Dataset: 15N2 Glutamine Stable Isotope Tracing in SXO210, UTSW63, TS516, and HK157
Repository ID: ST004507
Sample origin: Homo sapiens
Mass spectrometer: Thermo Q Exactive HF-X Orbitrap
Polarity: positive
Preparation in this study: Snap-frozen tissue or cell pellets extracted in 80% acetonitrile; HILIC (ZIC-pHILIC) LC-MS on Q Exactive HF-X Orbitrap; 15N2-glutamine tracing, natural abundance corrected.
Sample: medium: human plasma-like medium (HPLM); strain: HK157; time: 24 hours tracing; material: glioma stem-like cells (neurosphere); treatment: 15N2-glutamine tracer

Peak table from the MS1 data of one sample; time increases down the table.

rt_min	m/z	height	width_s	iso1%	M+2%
12.92	352.936	2.4e4	7	-	-
12.94	126.970	2.1e5	41	-	-
12.94	90.074	5.6e4	32	-	-
12.94	404.176	3.0e4	19	-	-
12.94	481.015	3.0e4	12	-	-
12.96	385.028	6.4e4	14	-	-
12.96	363.046	5.9e4	19	-	-
12.96	327.079	3.7e4	21	-	-
12.96	365.206	3.4e4	44	-	-
12.96	214.983	3.2e4	22	-	-
12.96	810.741	2.4e4	19	-	-
12.97	270.953	4.0e4	13	-	-
12.97	122.073	2.7e4	12	-	-
12.99	276.961	6.7e4	32	-	-
12.99	169.094	3.6e4	19	-	-
12.99	147.116	3.1e4	6	-	-
12.99	292.935	3.1e4	39	-	-
12.99	518.972	2.1e4	8	-	-
12.99	138.066	2.1e4	9	-	-
13.01	250.024	1.3e5	26	-	-
13.01	254.979	7.6e4	35	-	-
13.01	355.011	2.7e4	19	-	-
13.01	315.066	2.2e4	6	-	-
13.01	178.986	2.1e4	22	-	-
13.03	207.050	3.9e4	19	-	-
13.03	269.099	2.2e4	11	-	-
13.05	172.975	5.9e4	39	-	-
13.05	405.198	4.9e4	19	-	-
13.05	118.068	3.8e4	29	-	-
13.05	150.027	3.5e4	21	-	-
13.05	337.941	3.1e4	32	-	-
13.05	172.116	2.2e4	6	-	-
13.09	167.996	4.7e4	8	-	-
13.09	434.867	3.8e4	26	-	-
13.09	89.086	2.5e4	35	-	-
13.09	159.113	2.2e4	23	-	-
13.11	164.092	3.4e4	44	-	-
13.11	395.944	2.9e4	13	-	-
13.11	110.060	2.8e4	35	-	-
13.11	394.947	2.7e4	13	-	-
13.11	120.023	2.6e4	33	-	-
13.11	352.936	2.5e4	22	-	-
13.11	209.013	2.4e4	25	-	-
13.13	137.071	4.2e4	49	-	-
13.13	109.076	3.7e4	98	-	-
13.13	110.071	2.4e4	8	-	-
13.15	185.987	2.5e4	75	-	-
13.15	432.887	2.4e4	28	-	-
13.17	136.062	1.8e5	42	-	-
13.17	207.159	3.8e4	61	-	-
13.17	219.026	3.7e4	26	-	-
13.17	171.132	3.6e4	43	-	-
13.17	160.097	2.9e4	28	-	-
13.17	206.066	2.6e4	18	-	-
13.17	786.781	2.5e4	14	-	-
13.19	98.919	3.1e4	20	-	-
13.19	118.065	2.7e4	14	-	-
13.19	398.850	2.6e4	26	-	-
13.19	250.038	2.4e4	13	-	-
13.19	454.868	2.3e4	8	-	-
13.21	200.894	3.5e4	92	-	-
13.23	484.828	7.2e4	9	-	-
13.23	826.716	3.0e4	25	-	-
13.23	296.102	2.8e4	27	-	-
13.23	209.165	2.3e4	12	-	-
13.23	151.096	2.3e4	20	-	-
13.23	356.068	2.1e4	7	-	-
13.25	149.023	3.3e5	373	-	-
13.25	74.097	6.4e4	16	-	-
13.25	237.993	3.1e4	12	-	-
13.25	317.004	2.9e4	9	-	-
13.25	337.941	2.8e4	7	-	-
13.25	115.086	2.8e4	9	-	-
13.27	90.074	4.9e4	11	-	-
13.27	588.800	3.4e4	35	-	-
13.27	82.945	3.2e4	7	-	-
13.29	122.078	7.1e4	19	-	-
13.29	202.068	3.6e4	30	-	-
13.29	294.877	2.2e4	11	-	-
13.31	137.132	1.5e5	233	-	-
13.31	180.904	3.1e4	47	-	-
13.31	392.811	2.4e4	9	-	-
13.31	104.107	2.4e4	7	-	-
13.31	197.053	2.3e4	8	-	-
13.31	127.061	2.3e4	9	-	-
13.31	313.933	2.2e4	14	-	-
13.33	431.084	1.1e5	119	-	-
13.33	438.840	1.1e5	98	-	-
13.33	222.083	5.8e4	11	-	-
13.33	418.892	3.9e4	47	-	-
13.33	149.060	3.3e4	22	-	-
13.33	438.884	3.1e4	22	-	-
13.33	281.051	2.5e4	25	-	-
13.33	240.094	2.3e4	5	-	-
13.34	357.926	5.6e4	29	-	-
13.34	134.117	3.0e4	16	-	-
13.34	127.050	2.4e4	22	-	-
13.36	453.879	5.8e4	34	-	-
13.36	802.756	3.1e4	28	-	-
13.36	545.997	2.5e4	16	-	-
